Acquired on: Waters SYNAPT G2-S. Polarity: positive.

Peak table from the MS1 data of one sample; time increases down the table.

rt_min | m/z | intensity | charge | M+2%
10.15 | 222.849 | 2.9e2 | - | -
10.15 | 436.762 | 2.0e2 | - | -
10.21 | 383.313 | 7.8e2 | - | -
10.21 | 236.167 | 7.7e2 | - | -
10.21 | 368.776 | 7.3e2 | - | -
10.21 | 447.100 | 3.8e2 | - | -
10.21 | 289.153 | 3.5e2 | - | -
10.28 | 352.801 | 5.3e2 | - | -
10.28 | 402.357 | 3.7e2 | - | -
10.28 | 478.829 | 3.5e2 | - | -
10.28 | 313.162 | 3.1e2 | - | -
10.34 | 268.850 | 9.5e2 | - | -
10.34 | 138.103 | 6.4e2 | - | -
10.34 | 166.084 | 5.5e2 | - | -
10.34 | 556.769 | 4.1e2 | - | -
10.34 | 377.119 | 3.9e2 | - | -
10.34 | 245.136 | 3.3e2 | - | -
10.34 | 766.749 | 2.8e2 | - | -
10.40 | 462.858 | 9.7e2 | - | -
10.40 | 352.810 | 6.0e2 | - | -
10.40 | 232.811 | 3.6e2 | - | -
10.40 | 166.109 | 3.6e2 | - | -
10.40 | 760.733 | 3.6e2 | - | -
10.40 | 420.795 | 2.9e2 | - | -
10.40 | 124.076 | 2.3e2 | - | -
10.40 | 132.056 | 2.0e2 | - | -
10.48 | 789.621 | 1.2e3 | - | -
10.48 | 187.126 | 9.0e2 | - | -
10.48 | 336.836 | 8.1e2 | - | -
10.48 | 331.209 | 6.1e2 | - | -
10.48 | 137.108 | 6.0e2 | - | -
10.48 | 790.615 | 5.6e2 | - | -
10.48 | 341.262 | 4.8e2 | - | -
10.48 | 164.118 | 4.2e2 | - | -
10.48 | 802.799 | 3.5e2 | - | -
10.48 | 193.132 | 3.5e2 | - | -
10.48 | 145.106 | 3.3e2 | - | -
10.48 | 784.667 | 3.2e2 | - | -
10.48 | 572.737 | 3.2e2 | - | -
10.48 | 333.333 | 2.4e2 | - | -
